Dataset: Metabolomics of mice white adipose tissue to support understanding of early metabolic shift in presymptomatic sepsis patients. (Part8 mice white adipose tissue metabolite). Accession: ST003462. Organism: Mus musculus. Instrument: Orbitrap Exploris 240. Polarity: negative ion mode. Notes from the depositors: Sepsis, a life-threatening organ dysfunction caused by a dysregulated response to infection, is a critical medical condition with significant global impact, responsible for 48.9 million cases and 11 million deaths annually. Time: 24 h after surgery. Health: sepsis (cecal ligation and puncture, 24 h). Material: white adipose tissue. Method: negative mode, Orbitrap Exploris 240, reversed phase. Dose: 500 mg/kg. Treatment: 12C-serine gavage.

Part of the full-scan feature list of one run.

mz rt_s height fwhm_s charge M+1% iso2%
692.204 527 9.2e4 6 - - -
542.247 527 8.6e4 5 - - -
308.864 527 4.4e4 51 - - -
229.937 528 1.2e5 6 - - -
390.907 528 1.2e5 9 - - -
549.201 528 1.1e5 6 - - -
561.174 528 1.0e5 5 - - -
293.179 528 9.4e4 4 - - -
944.518 528 9.4e4 3 - - -
102.934 528 9.2e4 10 - - -
572.147 528 9.1e4 4 - - -
203.074 528 8.6e4 4 - - -
126.905 528 3.9e4 16 - - -
833.540 528 1.4e5 3 - - -
555.196 528 1.3e5 4 - - -
157.931 528 1.3e5 7 - - -
936.520 528 1.2e5 3 - - -
469.264 528 1.2e5 5 - - -
353.200 528 1.2e5 3 - - -
551.197 528 1.1e5 5 - - -
509.204 528 9.9e4 3 - - -
217.953 528 9.8e4 8 - - -
102.828 528 9.4e4 3 - - -
874.534 528 9.1e4 3 - - -
326.188 528 8.9e4 5 - - -
687.194 528 8.9e4 5 - - -
669.162 528 8.7e4 4 - - -
574.226 528 8.5e4 4 - - -
114.328 528 8.1e4 3 - - -
935.511 528 7.9e4 3 - - -
705.168 528 7.5e4 5 - - -
574.145 528 7.3e4 4 - - -
159.887 528 7.2e4 6 - - -
455.313 528 6.1e4 3 - - -
494.229 529 1.4e5 4 - - -
185.947 529 1.3e5 5 - - -
376.891 529 1.2e5 7 - - -
530.204 529 1.2e5 3 - - -
615.194 529 1.2e5 5 - - -
948.483 529 1.1e5 3 - - -
555.239 529 9.2e4 4 - - -
248.922 529 8.4e4 5 - - -
495.266 529 8.3e4 3 - - -
755.180 529 7.9e4 5 - - -
91.513 529 7.8e4 3 - - -
737.149 529 7.7e4 4 - - -
655.165 529 7.5e4 3 - - -
175.942 529 7.0e4 7 - - -
186.934 529 6.1e4 7 - - -
118.993 529 5.9e4 9 - - -
444.878 529 5.3e4 5 - - -
131.945 529 4.9e4 7 - - -
171.947 529 4.1e4 33 - - -
561.232 530 1.4e5 4 - - -
455.187 530 1.1e5 5 - - -
509.235 530 1.0e5 4 - - -
677.238 530 8.8e4 5 - - -
647.132 530 8.5e4 5 - - -
562.181 530 8.5e4 4 - - -
141.936 530 7.9e4 6 - - -
611.155 530 7.7e4 4 - - -
727.149 530 7.4e4 5 - - -
704.168 530 6.8e4 3 - - -
501.276 530 6.0e4 3 - - -
793.136 530 1.3e5 5 - - -
393.249 530 1.1e5 3 - - -
300.920 531 1.0e5 7 - - -
380.922 531 4.5e4 43 - - -
390.872 531 3.9e4 7 - - -
377.162 532 1.0e5 3 - - -
394.152 532 9.9e4 3 - - -
445.149 532 6.6e4 3 - - -
200.859 532 5.2e4 7 - - -
297.925 532 4.0e4 9 - - -
214.926 532 3.6e4 7 - - -
346.864 533 4.0e4 19 - - -
152.978 533 2.7e4 3 - - -
497.850 534 4.0e4 13 - - -
464.880 534 3.7e4 8 - - -
184.890 534 3.6e4 4 - - -
325.907 534 4.4e4 34 - - -
302.874 534 3.9e4 5 - - -
104.929 534 3.8e4 9 - - -
538.801 535 3.3e4 11 - - -
477.778 535 3.3e4 7 - - -
219.951 536 8.9e4 9 - - -
102.934 536 6.9e4 9 - - -
600.008 536 6.3e4 3 - - -
121.905 536 3.7e4 7 - - -
288.937 536 3.4e4 24 - - -
176.949 536 3.3e4 10 - - -
215.862 536 2.8e4 12 - - -
544.998 536 1.1e5 3 1 58 -
530.024 536 8.6e4 3 - - -
339.807 536 6.7e4 11 - - -
143.932 536 3.8e4 13 - - -
204.897 536 3.6e4 9 - - -
343.893 536 3.6e4 5 - - -
617.768 536 3.3e4 11 - - -
669.749 536 3.1e4 7 - - -
347.841 536 3.0e4 7 - - -
657.749 536 3.0e4 4 - - -
133.904 536 2.9e4 21 - - -
341.804 536 2.8e4 5 - - -
327.906 536 2.8e4 5 - - -
233.890 537 3.9e4 7 - - -
87.925 537 3.9e4 11 - - -
165.844 537 3.8e4 7 - - -
314.848 537 3.7e4 9 - - -
690.750 537 3.5e4 12 - - -
764.695 537 3.0e4 5 - - -
532.788 537 2.8e4 7 - - -
498.103 537 2.7e4 5 - - -
388.890 537 2.6e4 12 - - -
447.144 538 1.2e5 6 - - -
396.146 538 1.1e5 7 - - -
457.099 538 1.1e5 7 1 28 -
283.856 538 5.6e4 14 - - -
271.874 538 3.8e4 7 - - -
573.790 538 3.5e4 6 - - -
147.942 538 2.9e4 9 - - -
328.891 538 2.7e4 12 - - -
525.087 538 9.6e4 8 - - -
661.062 538 8.2e4 5 - - -
593.074 538 6.1e4 6 - - -
515.131 538 5.6e4 5 - - -
671.017 539 4.2e4 4 - - -
474.781 539 3.7e4 9 - - -
320.834 540 3.8e4 9 - - -
407.879 540 3.7e4 20 - - -
394.818 540 3.4e4 12 - - -
603.030 540 3.4e4 5 - - -
672.779 540 3.1e4 9 - - -
119.033 540 3.0e4 6 - - -
187.889 540 5.2e4 20 - - -
654.805 540 4.1e4 22 - - -
179.903 540 3.6e4 24 - - -
330.899 540 3.4e4 11 - - -
324.908 540 2.7e4 12 - - -
219.950 541 8.6e4 5 - - -
270.971 541 4.8e4 34 - - -
159.008 541 3.2e4 11 - - -
793.691 541 3.1e4 10 - - -
275.879 541 3.0e4 5 - - -
530.791 541 2.8e4 6 - - -
398.887 541 2.7e4 11 - - -
306.908 541 2.7e4 16 - - -
147.935 541 2.6e4 7 - - -
133.907 542 1.4e5 27 - - -
102.933 542 8.5e4 6 - - -
318.798 542 5.5e4 79 - - -
238.858 542 4.9e4 66 - - -
266.896 542 4.1e4 35 - - -
538.826 542 3.9e4 11 - - -
403.849 542 3.2e4 15 - - -
124.891 542 3.0e4 8 - - -
285.853 542 2.6e4 3 - - -
293.179 542 5.5e4 8 - - -
556.720 542 4.0e4 58 - - -
673.742 542 3.4e4 9 - - -
679.705 542 3.1e4 12 - - -
439.837 542 3.1e4 5 - - -
630.764 542 2.9e4 5 - - -
94.917 542 2.8e4 4 - - -
402.867 543 4.9e4 197 - - -
294.880 543 4.5e4 11 - - -
256.921 543 3.0e4 6 - - -
418.130 544 1.3e5 4 - - -
398.072 544 9.0e4 4 - - -
400.069 544 7.3e4 3 - - -
421.079 544 5.5e4 3 - - -
431.108 544 5.4e4 3 - - -
221.843 544 3.9e4 25 - - -
778.711 544 2.6e4 11 - - -
489.175 544 7.0e4 3 - - -
438.178 544 6.9e4 3 - - -
421.188 544 5.7e4 3 - - -
191.932 544 5.4e4 22 - - -
248.922 544 3.3e4 12 - - -
406.862 544 2.6e4 18 - - -
482.138 545 1.3e5 5 - - -
383.221 545 7.9e4 3 - - -
550.126 545 6.9e4 3 - - -
738.022 545 5.8e4 3 - - -
510.083 545 5.2e4 3 - - -
101.981 545 5.1e4 27 - - -
480.140 545 5.0e4 5 - - -
384.874 545 4.5e4 10 - - -
417.208 545 4.5e4 5 - - -
576.862 545 3.9e4 27 - - -
141.936 545 3.7e4 19 - - -
444.878 545 2.7e4 5 - - -
414.851 545 2.7e4 11 - - -
444.166 546 6.3e4 4 - - -
508.134 546 5.5e4 3 - - -
434.137 546 5.4e4 4 - - -
147.947 546 4.1e4 26 - - -
174.951 546 3.7e4 16 - - -
127.942 546 3.6e4 11 - - -
518.164 546 3.5e4 3 - - -
305.870 546 3.4e4 9 - - -
463.891 546 3.3e4 9 - - -
297.925 546 3.9e4 68 - - -
166.994 546 3.1e4 14 - - -
582.881 546 3.1e4 12 - - -
219.951 547 7.1e4 5 - - -
102.933 547 6.4e4 3 - - -
455.188 547 5.3e4 9 - - -
172.894 547 4.6e4 31 - - -
489.825 547 4.4e4 34 - - -
102.957 547 3.1e4 10 - - -
263.866 547 3.6e4 17 - - -
105.017 547 2.7e4 20 - - -
522.192 548 1.1e5 3 - - -
462.878 548 9.2e4 23 - - -
524.188 548 5.1e4 3 - - -
464.803 548 4.6e4 54 - - -
545.197 548 4.6e4 3 - - -
617.768 548 4.2e4 3 - - -
517.779 548 3.4e4 17 - - -
330.899 548 3.1e4 3 - - -
309.857 549 3.8e4 22 - - -
519.778 549 3.2e4 3 - - -
496.790 549 4.0e4 45 - - -
417.850 549 3.1e4 5 - - -
134.988 549 2.6e4 7 - - -
293.179 550 5.4e4 9 - - -
793.691 550 3.8e4 7 - - -
121.923 550 3.5e4 18 - - -
518.831 550 3.2e4 24 - - -
522.777 550 2.9e4 5 - - -
242.852 550 2.7e4 6 - - -
203.074 550 2.7e4 6 - - -
223.901 551 1.1e5 22 - - -
231.871 551 4.8e4 159 - - -
186.934 551 4.3e4 43 - - -
158.939 551 4.0e4 27 - - -
178.904 551 3.8e4 22 - - -
515.823 551 3.1e4 28 - - -
398.887 551 3.0e4 13 - - -
506.205 551 1.3e5 4 - - -
557.202 551 9.9e4 4 - - -
567.157 551 7.1e4 3 - - -
141.868 551 3.5e4 6 - - -
320.833 551 2.8e4 6 - - -
406.122 552 5.3e4 7 - - -
756.741 552 4.4e4 9 - - -
271.228 552 3.8e4 8 - - -
530.792 552 3.5e4 5 - - -
102.934 553 8.1e4 6 - - -
416.151 553 6.3e4 5 - - -
598.854 553 4.6e4 65 - - -
452.923 553 3.8e4 26 - - -
302.874 553 3.7e4 22 - - -
330.827 553 3.2e4 6 - - -
690.750 553 4.0e4 9 - - -
402.851 553 3.3e4 30 - - -
126.905 553 2.8e4 7 - - -
744.784 554 3.9e4 13 - - -
318.872 554 3.8e4 23 - - -
214.926 554 3.3e4 3 - - -
274.960 554 3.3e4 36 - - -
182.902 554 3.2e4 8 - - -
191.946 555 3.1e4 10 - - -
477.778 555 3.1e4 21 - - -
458.862 555 5.5e4 20 - - -
461.178 555 4.9e4 3 - - -
690.695 555 2.6e4 8 - - -
699.961 556 1.0e5 4 - - -
373.204 556 1.0e5 4 - - -
418.130 556 1.0e5 4 - - -
564.060 556 9.5e4 3 - - -
434.049 556 8.6e4 3 - - -
470.074 556 8.5e4 3 - - -
510.133 556 7.9e4 7 - - -
102.933 556 6.8e4 5 - - -
431.107 556 6.8e4 3 - - -
520.162 556 6.7e4 5 - - -
447.092 556 6.1e4 4 - - -
436.046 556 5.5e4 3 - - -
672.780 556 3.5e4 22 - - -
89.941 556 3.1e4 11 - - -
187.098 556 3.1e4 5 - - -
327.180 556 2.9e4 7 - - -
480.103 557 1.2e5 5 - - -
402.066 557 7.9e4 3 - - -
200.859 557 7.6e4 5 - - -
121.905 557 6.7e4 6 - - -
423.075 557 6.6e4 4 - - -
241.914 557 5.3e4 20 - - -
476.089 557 4.9e4 3 - - -
330.899 557 4.2e4 7 - - -
426.829 557 3.8e4 34 - - -
573.789 557 3.6e4 42 - - -
165.844 557 3.4e4 13 - - -
165.894 557 3.2e4 8 - - -
134.988 557 3.1e4 5 - - -
130.984 557 2.9e4 9 - - -
294.954 558 4.6e4 35 - - -
474.781 558 4.4e4 94 - - -
342.854 558 3.8e4 45 - - -
748.724 558 3.4e4 26 - - -
131.944 558 3.2e4 16 - - -
309.174 558 3.2e4 7 - - -
250.145 559 8.4e4 3 - - -
463.890 559 4.0e4 12 - - -
127.942 559 3.7e4 24 - - -
204.897 559 3.6e4 16 - - -
203.074 559 3.0e4 4 - - -
522.777 559 2.8e4 11 - - -
371.291 559 7.2e4 5 - - -
414.851 559 3.6e4 18 - - -
538.826 559 3.5e4 13 - - -
347.841 559 3.3e4 12 - - -
384.874 559 3.1e4 6 - - -
102.957 559 2.8e4 3 - - -
330.886 559 2.7e4 8 - - -
324.908 560 4.2e4 8 - - -
530.792 560 3.6e4 5 - - -
218.952 560 3.2e4 8 - - -
678.796 560 3.1e4 13 - - -
284.878 560 2.8e4 5 - - -
766.694 561 3.3e4 24 - - -
403.849 561 3.1e4 7 - - -
152.978 561 2.8e4 9 - - -
355.850 561 3.4e4 18 - - -
189.940 561 3.2e4 13 - - -
582.881 561 2.7e4 5 - - -
102.934 562 8.2e4 7 - - -
481.792 563 3.3e4 13 - - -
233.890 563 4.0e4 29 - - -
288.936 563 3.5e4 7 - - -
756.740 564 4.6e4 9 - - -
519.778 564 4.0e4 11 - - -
202.929 564 3.6e4 18 - - -
182.902 564 3.4e4 16 - - -
507.876 564 3.1e4 41 - - -
119.033 564 2.8e4 20 - - -
483.792 565 4.2e4 27 - - -
357.922 565 3.4e4 22 - - -
482.166 565 1.4e5 11 1 29 58
378.157 565 7.5e4 3 - - -
212.921 565 5.5e4 7 - - -
429.154 565 5.2e4 3 - - -
544.818 565 4.3e4 37 - - -
89.941 565 2.8e4 3 - - -
208.977 565 2.7e4 4 - - -
361.167 566 7.8e4 3 - - -
794.084 566 4.6e4 9 - - -
502.224 566 4.6e4 10 - - -
271.874 566 3.7e4 26 - - -
550.799 566 3.4e4 9 - - -
309.174 566 3.2e4 14 - - -
333.865 566 2.9e4 17 - - -
134.988 566 2.8e4 7 - - -
468.816 566 2.6e4 9 - - -
223.901 567 1.1e5 12 - - -
617.767 567 3.6e4 23 - - -
302.874 567 3.4e4 16 - - -
608.735 567 3.1e4 9 - - -
141.936 567 2.9e4 5 - - -
492.195 567 1.4e5 9 1 27 34
471.115 567 1.3e5 7 - - -
461.160 567 1.2e5 6 - - -
410.162 567 1.2e5 8 - - -
529.147 567 5.5e4 8 - - -
505.172 567 5.0e4 7 - - -
390.873 567 4.7e4 27 - - -
515.201 567 4.6e4 3 - - -
203.074 567 3.6e4 16 - - -
215.862 567 3.0e4 16 - - -
136.906 567 3.0e4 39 - - -
539.102 568 1.1e5 7 - - -
607.091 568 8.1e4 4 - - -
305.870 568 4.4e4 125 - - -
256.867 568 4.4e4 20 - - -
141.868 568 3.6e4 17 - - -
753.020 568 3.2e4 6 - - -
159.009 568 3.0e4 10 - - -
502.135 568 2.9e4 5 - - -
673.742 568 2.9e4 26 - - -
180.919 568 2.8e4 9 - - -
450.843 568 2.7e4 5 - - -
666.060 568 5.4e4 14 - - -
209.919 568 5.1e4 9 - - -
384.874 568 4.5e4 20 - - -
159.887 568 3.5e4 18 - - -
321.872 568 3.3e4 22 - - -
451.808 568 3.3e4 13 - - -
142.929 568 2.7e4 9 - - -
675.078 569 6.3e4 7 - - -
393.894 569 6.0e4 200 - - -
624.755 569 4.5e4 36 - - -
155.897 569 4.3e4 80 - - -
263.866 569 4.2e4 38 - - -
407.879 569 3.6e4 19 - - -
146.884 569 3.4e4 31 - - -
221.842 569 3.4e4 26 - - -
617.046 569 3.4e4 4 - - -
100.953 569 3.4e4 39 - - -
